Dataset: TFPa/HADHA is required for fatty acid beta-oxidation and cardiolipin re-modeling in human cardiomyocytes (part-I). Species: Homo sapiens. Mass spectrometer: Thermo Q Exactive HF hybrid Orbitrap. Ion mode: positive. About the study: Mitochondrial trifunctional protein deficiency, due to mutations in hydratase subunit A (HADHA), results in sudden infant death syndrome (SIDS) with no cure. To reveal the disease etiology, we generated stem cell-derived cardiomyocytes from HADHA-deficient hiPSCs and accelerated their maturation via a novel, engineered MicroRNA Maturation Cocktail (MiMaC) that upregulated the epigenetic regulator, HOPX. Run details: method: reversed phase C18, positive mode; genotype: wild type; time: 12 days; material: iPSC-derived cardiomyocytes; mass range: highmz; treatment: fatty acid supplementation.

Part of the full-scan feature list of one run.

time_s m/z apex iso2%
199 1297.6289 5.2e5 39
199 1387.8159 4.5e5 89
200 1344.5797 7.9e7 -
200 1786.7623 7.3e7 -
200 1769.7289 1.2e7 71
200 1856.8282 7.3e6 77
200 1814.7794 5.2e6 74
200 1800.7663 3.0e6 -
200 1870.8437 1.9e6 68
200 1822.2924 1.3e6 -
200 1379.6092 1.0e6 -
200 1386.6174 8.8e5 -
200 1336.5619 8.6e5 -
200 1815.2844 7.3e5 33
200 1842.8165 4.6e5 86
200 1813.7663 4.5e5 -
201 1358.5856 4.2e6 -
201 1361.0729 1.1e6 -
201 1828.7977 6.0e5 -
201 1372.6003 5.0e5 -
201 1349.5285 5.3e6 -
234 1564.0099 1.5e6 52
234 1585.9912 1.2e6 69
234 1607.9732 7.5e5 86
251 1687.8766 6.5e5 55
251 1666.8975 9.7e5 19
251 1796.7998 6.2e5 50
251 1775.6897 4.7e5 60
251 1754.7659 5.3e7 70
251 1737.7394 3.0e7 72
251 1759.7169 2.4e7 70
251 1782.7931 1.3e7 69
251 1824.8417 8.5e6 79
251 1838.8576 3.3e6 74
251 1810.8267 7.7e5 75
251 1781.7747 6.9e5 -
252 1347.7354 1.2e7 40
252 1641.8977 2.4e6 58
252 1658.9233 4.6e5 52
253 1546.0576 2.2e6 43
